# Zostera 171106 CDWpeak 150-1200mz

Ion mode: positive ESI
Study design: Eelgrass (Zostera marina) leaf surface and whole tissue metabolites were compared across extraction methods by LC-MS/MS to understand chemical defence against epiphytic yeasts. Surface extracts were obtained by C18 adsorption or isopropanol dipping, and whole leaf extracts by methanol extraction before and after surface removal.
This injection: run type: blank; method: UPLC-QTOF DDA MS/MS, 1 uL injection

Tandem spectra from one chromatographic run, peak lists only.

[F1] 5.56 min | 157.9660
157.0091 8
157.0815 24
157.0911 56
157.1100 12
157.1247 21
157.1374 13
158.0012 614
158.0949 999
158.1300 33
158.1541 364

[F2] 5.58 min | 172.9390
154.0855 59
155.0903 103
157.1018 54
158.0019 999
158.0857 49
159.0945 86
159.1058 63

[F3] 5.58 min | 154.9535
153.9639 220
153.9996 687
154.0750 522
154.9825 910
154.9999 999
155.0755 522
155.0874 458
155.1077 339
155.1204 605
155.1479 578

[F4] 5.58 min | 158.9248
157.0886 999

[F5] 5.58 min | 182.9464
151.8154 697
165.0580 650
165.9257 999

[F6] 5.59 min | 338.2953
156.1404 54
163.1495 105
170.1562 62
257.0678 53
301.0751 999
303.3036 657
304.3038 98
304.3159 57
321.3162 682
322.3227 142

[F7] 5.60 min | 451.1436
299.1534 107
321.1206 242
321.1342 999
322.1371 122
324.0761 141
334.2255 163
335.1588 219
371.1961 159
392.7660 135
413.2706 673

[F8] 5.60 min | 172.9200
152.0794 68
153.9878 60
157.0842 56
157.1181 80
157.9735 44
158.0028 999
158.0929 118
158.9506 48
159.0123 204
159.1008 76

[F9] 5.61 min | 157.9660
157.0677 10
157.0769 11
157.1046 112
157.1307 8
158.0022 300
158.0287 19
158.0410 22
158.0650 25
158.0951 999
158.1550 133

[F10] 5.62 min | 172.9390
153.0576 61
155.1074 61
156.0491 88
157.0946 143
157.9950 322
158.0028 999
158.0543 67
158.0880 102
158.9662 73
170.7948 70

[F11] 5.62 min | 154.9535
153.9954 106
154.0713 109
154.0777 162
154.9871 999
155.0785 177
155.0898 154
155.0956 166
155.1276 290
155.1452 391
155.1610 137

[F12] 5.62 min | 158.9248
157.0811 999

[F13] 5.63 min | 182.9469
151.0452 999
164.0096 711
165.9863 730

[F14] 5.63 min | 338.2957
254.0572 140
255.0634 124
255.1217 102
255.1313 113
257.0699 135
301.0764 999
301.1438 101
303.3066 612
304.3069 92
321.3176 566

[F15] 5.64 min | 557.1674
213.1503 599
281.1038 555
299.1067 542
367.1212 241
367.1422 461
379.2730 304
385.1451 495
453.1703 999
453.1919 577
471.1835 294

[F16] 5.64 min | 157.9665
157.0826 8
157.0910 20
157.1013 53
157.1366 30
158.0010 341
158.0091 111
158.0551 9
158.0963 764
158.1539 999
158.1914 15

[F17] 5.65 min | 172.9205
153.0718 114
153.0921 123
156.1375 91
157.0810 143
157.0991 94
158.0041 999
159.1078 94
171.1113 84

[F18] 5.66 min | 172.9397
153.0265 74
153.9561 84
155.0697 61
156.0995 87
158.0046 999
158.0860 110
158.0935 67
159.0413 77
159.1028 84
168.0749 64

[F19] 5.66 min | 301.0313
217.8637 100
226.2171 999
227.2208 191
284.2212 139

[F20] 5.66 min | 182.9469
150.9637 308
151.0735 669
154.1243 606
161.0645 372
165.0563 999
181.0441 319

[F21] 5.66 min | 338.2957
163.1478 130
257.0713 95
265.1422 112
300.0639 121
301.0743 999
301.0911 177
303.3060 527
304.3044 96
321.3173 622
322.3233 156

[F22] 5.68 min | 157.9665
157.0656 11
157.0808 46
157.0952 69
157.1027 37
157.9988 272
158.0066 136
158.0559 12
158.0954 999
158.1485 61
158.1571 134

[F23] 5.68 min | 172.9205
152.0905 52
154.0887 52
156.9689 52
157.9802 48
158.0039 999
159.0926 45
159.1018 176

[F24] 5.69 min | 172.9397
154.0969 63
157.9946 317
158.0040 999
159.0853 90
159.1105 119
165.0271 96
171.1173 60

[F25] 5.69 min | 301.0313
240.2326 999
241.2348 123

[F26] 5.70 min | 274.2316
195.9135 57
234.2043 999
235.2101 121
256.2637 50

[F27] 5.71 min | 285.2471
240.2321 999
241.2352 161

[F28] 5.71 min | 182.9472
151.0822 947
165.1580 710
179.1045 999

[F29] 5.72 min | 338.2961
163.1513 124
177.1638 71
251.0954 67
265.1446 261
296.1700 80
301.0756 999
303.3040 477
304.3214 116
321.3167 635
322.3244 97

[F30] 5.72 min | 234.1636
154.9675 771
155.9684 580
190.1595 625
193.9361 219
194.9490 663
194.9586 999
195.0046 405

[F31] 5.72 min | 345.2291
226.2161 999
227.2300 86
241.2424 122
262.8620 94
266.0603 204
266.0813 70
267.0570 94
267.0739 113
298.1554 71
345.2315 936

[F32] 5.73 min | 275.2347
195.9140 52
234.2041 999
235.2084 119

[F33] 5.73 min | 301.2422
172.8668 222
217.8615 194
240.2296 999
240.2461 148
241.2301 194
261.1532 154
264.0706 140
284.2888 170
284.3008 349

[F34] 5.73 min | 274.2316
234.2043 999
235.1649 44
235.2093 107

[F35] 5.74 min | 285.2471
240.2337 999
241.2330 112
246.1388 55
270.1655 88

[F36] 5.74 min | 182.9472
182.1900 536
182.9739 292
182.9865 999
183.0668 342
183.0824 252
183.0912 198
183.1104 225
183.1337 369
183.1707 219
183.1804 205

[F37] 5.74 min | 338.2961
153.1271 73
163.1475 78
226.2150 85
251.1004 81
265.1408 343
296.1631 101
301.0789 999
303.3044 428
321.3180 732
322.3189 101

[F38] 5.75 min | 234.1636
154.9661 393
155.9763 311
194.9548 999
195.0014 161

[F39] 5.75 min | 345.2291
226.2090 117
226.2179 416
227.2253 87
240.2317 384
241.2365 999
242.2361 117
266.0583 124
267.0644 119
267.0769 61
345.2303 136

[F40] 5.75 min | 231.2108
161.0583 409
174.1305 484
189.9287 492
191.1232 999
192.0057 510
193.0860 568
193.1587 598
193.9395 606
212.2303 431
216.1958 606

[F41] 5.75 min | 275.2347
195.9165 53
212.2434 50
233.2049 43
234.2040 999
235.2066 122

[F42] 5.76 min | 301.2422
217.8576 500
222.0013 525
240.2217 530
240.2298 486
243.1613 508
262.8506 812
284.2963 999
285.2069 797
285.2989 635
287.0702 728

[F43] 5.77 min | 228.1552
151.1499 102
175.1481 999
176.1527 134
186.9578 112
188.0279 49
191.1247 710
193.1593 696
207.1312 139
210.1884 125
211.1705 387

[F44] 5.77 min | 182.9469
153.0931 500
155.0837 543
162.0714 999
162.1124 543
163.0675 564
164.1637 717
172.1061 782
175.2117 717

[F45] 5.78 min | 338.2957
240.2349 189
251.0968 92
265.1429 238
299.1229 79
301.0763 999
303.3062 496
304.3122 73
321.1708 71
321.3130 306
322.3209 101

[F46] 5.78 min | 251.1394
191.1248 999
211.1334 48
213.1457 78
234.2103 50

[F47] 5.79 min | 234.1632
154.9671 653
155.9741 255
192.1294 160
193.9317 275
194.9554 958
195.0024 199
195.9116 206
195.9911 124
196.1691 999
197.1741 129

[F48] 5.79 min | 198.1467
155.9728 94
156.9685 41
158.0021 999
158.1556 63
158.9605 644
159.0269 46
159.9627 71

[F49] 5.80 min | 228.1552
151.1468 139
175.1497 942
176.1541 225
186.9468 202
186.9573 530
189.9340 132
191.1232 999
193.1592 480
207.1329 264
211.1724 338

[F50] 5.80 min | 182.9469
151.0745 895
153.9895 604
165.0567 728
165.0677 999
169.0812 583

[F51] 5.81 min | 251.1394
154.8025 460
169.0227 460
170.0696 372
170.9797 411
190.9334 323
191.1237 999
191.1332 484
194.0467 298
209.1693 323
210.0598 458

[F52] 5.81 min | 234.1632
154.9672 999
154.9735 345
155.9684 160
155.9764 345
193.9306 173
194.9433 168
194.9533 787
195.0010 333
195.9940 240
196.1723 173

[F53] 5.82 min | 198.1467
158.0022 276
158.1529 999
158.9608 129
159.1572 99

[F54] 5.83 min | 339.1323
240.2327 999
301.0766 169

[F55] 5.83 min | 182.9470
151.0769 922
155.0838 576
159.1127 595
164.1587 538
165.0912 826
165.1603 979
166.9568 999

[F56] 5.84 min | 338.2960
258.0770 136
265.1407 187
299.0810 43
299.1386 41
301.0759 999
301.1443 58
303.3058 311
304.3037 108
321.3166 278
322.3212 129

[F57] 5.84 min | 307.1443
184.8825 142
227.0308 141
227.0428 129
250.9799 183
250.9931 157
266.0652 119
267.0102 206
291.2094 158
294.9905 164
295.0079 999

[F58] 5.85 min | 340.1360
240.2322 999
241.2374 68
301.0749 219

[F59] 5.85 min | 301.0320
218.8732 65
218.9431 64
243.1655 79
246.1604 73
254.2794 66
261.2004 101
262.8626 84
284.2970 999
285.3011 75
285.3118 73

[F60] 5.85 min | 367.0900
268.2668 999
279.0220 446
280.9471 310
281.1027 368
285.1063 677
314.9430 300
320.1466 421
322.1715 363
325.1281 363
349.2095 295

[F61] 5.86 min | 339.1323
240.2327 999
265.1411 100
299.1203 47
301.0768 437
302.0784 55
303.3083 88
321.3135 86

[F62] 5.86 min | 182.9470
151.0731 728
151.9849 282
155.0913 282
159.9713 282
168.0833 272
178.9921 999

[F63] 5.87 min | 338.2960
177.1593 72
265.1440 306
282.2783 88
299.1168 89
301.0754 999
303.2980 103
303.3085 204
304.3117 79
321.3155 464
322.3217 77

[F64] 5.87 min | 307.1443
184.8865 999
225.0603 513
225.9148 626
225.9993 306
227.0375 486
265.1054 397
269.1312 519
269.1473 320
291.1093 380
291.2003 303

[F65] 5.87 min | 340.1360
240.2322 999
241.2359 80
301.0757 359

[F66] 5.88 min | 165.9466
155.9729 999

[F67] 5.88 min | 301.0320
185.1142 298
217.8618 391
229.0516 404
254.2846 315
256.2674 356
259.0569 330
263.1025 535
263.1772 291
266.2860 422
284.2940 999

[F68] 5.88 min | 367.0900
226.8855 300
268.2619 999
283.1058 300
284.0649 449
284.0990 411
285.0900 286
286.1065 405
287.1096 333
349.2015 433
349.2304 377

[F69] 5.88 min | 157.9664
157.1032 5
158.0023 121
158.0960 251
158.1534 999

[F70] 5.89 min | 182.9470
150.9922 325
151.0705 462
155.0927 730
158.9684 999
161.0833 400
166.1635 300

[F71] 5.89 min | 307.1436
184.8831 999
227.0396 482
267.1087 354
293.1450 354

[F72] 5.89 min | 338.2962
163.1502 63
265.1389 323
301.0777 999
301.1479 54
303.2996 154
303.3118 252
304.3176 98
321.3196 344
322.3224 58

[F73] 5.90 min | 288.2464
206.9231 178
227.2014 999
242.2439 101
242.2576 112
249.0517 162
250.1831 112

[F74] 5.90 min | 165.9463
155.9719 999

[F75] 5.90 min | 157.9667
157.0441 9
157.0534 6
157.0648 6
157.0811 17
157.0887 11
158.0009 142
158.0961 337
158.1535 999

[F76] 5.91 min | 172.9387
154.0281 108
156.0774 74
158.0013 999
158.0104 530
158.0896 203
159.1175 157

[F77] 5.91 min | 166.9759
149.9771 148
149.9967 105
150.9838 90
151.0749 154
153.9759 130
155.9727 999
155.9825 320

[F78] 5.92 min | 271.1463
185.0073 230
190.9453 137
191.9465 270
192.0344 170
229.1000 187
234.2018 147
252.1179 144
254.2460 999
255.2465 175
271.1497 364

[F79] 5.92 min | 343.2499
226.2119 41
240.2335 999
241.2302 68
241.2427 73
282.2863 42
301.0779 163
302.0807 57

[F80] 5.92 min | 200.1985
158.0022 440
158.1580 59
158.9606 999
159.0058 45
200.2020 285

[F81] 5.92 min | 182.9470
151.0694 999
153.0974 768
165.0575 865
165.1315 615
166.9757 826
168.1744 596

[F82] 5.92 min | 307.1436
184.8825 999

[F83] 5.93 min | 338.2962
163.1479 64
167.1486 54
198.1884 45
254.2514 59
301.0766 999
303.3057 299
304.3087 84
321.3086 181
321.3218 329
322.3222 167

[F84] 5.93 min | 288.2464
201.8873 885
207.0148 625
208.9257 906
249.1288 577
249.1419 666
249.1665 504
250.1812 708
250.1925 999
270.2391 687
271.1677 625

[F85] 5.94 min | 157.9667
157.0894 15
157.1009 14
157.1129 15
158.0022 202
158.0592 6
158.0959 521
158.1230 9
158.1534 999

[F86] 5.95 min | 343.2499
227.1988 153
240.2325 999
241.2346 132
282.2738 91
282.2859 82
301.0773 207
302.0806 51

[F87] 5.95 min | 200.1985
158.0037 681
158.1479 46
158.1573 56
158.9611 999
159.0038 70
160.0540 90
161.0334 45
163.0197 45
200.2001 139

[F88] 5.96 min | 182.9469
151.0764 999
155.0867 582
164.0441 468
165.0507 797
167.0478 367

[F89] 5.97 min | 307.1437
184.8826 876
269.1390 999

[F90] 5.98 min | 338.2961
163.1480 94
205.1960 79
219.2067 70
265.2518 63
301.0768 999
301.1368 111
303.3067 539
304.3095 113
321.3156 676
322.3164 109

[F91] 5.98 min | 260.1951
219.0528 754
219.9357 733
222.1476 723
222.9591 861
223.0650 999
223.1376 935
223.1739 670

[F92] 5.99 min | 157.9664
157.0205 8
157.0676 17
157.0836 37
157.0965 34
157.1197 10
158.0016 310
158.0107 105
158.0562 17
158.0949 954
158.1525 999

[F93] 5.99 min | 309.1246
171.1070 454
184.8888 999
223.8827 680
236.7950 394
250.9089 891
253.2245 326
269.1098 360
269.1544 504
270.1173 551
309.1275 666

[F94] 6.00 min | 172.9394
158.0057 999
159.1026 85
159.1163 99

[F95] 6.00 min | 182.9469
151.0726 808
155.0869 999
164.1478 893
165.0529 914
175.1185 808

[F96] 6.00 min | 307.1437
184.8813 999
225.9104 829
227.0376 884
247.1316 652
291.2147 659

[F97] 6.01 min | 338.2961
156.1403 62
163.1469 79
170.1528 70
177.1642 74
258.0865 60
301.0760 999
303.3030 474
304.3146 127
321.3164 481
322.3153 147

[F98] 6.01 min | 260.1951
160.0660 485
176.9357 583
181.0650 771
219.1847 534
219.9725 801
220.9361 672
221.1224 583
221.1495 999
221.1640 524
223.1351 637

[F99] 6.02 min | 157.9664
151.0676 999

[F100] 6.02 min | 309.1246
151.1493 428
155.0296 495
184.8774 429
184.8842 765
219.9988 445
223.1122 672
230.0655 511
253.1091 630
268.0598 453
271.0874 999
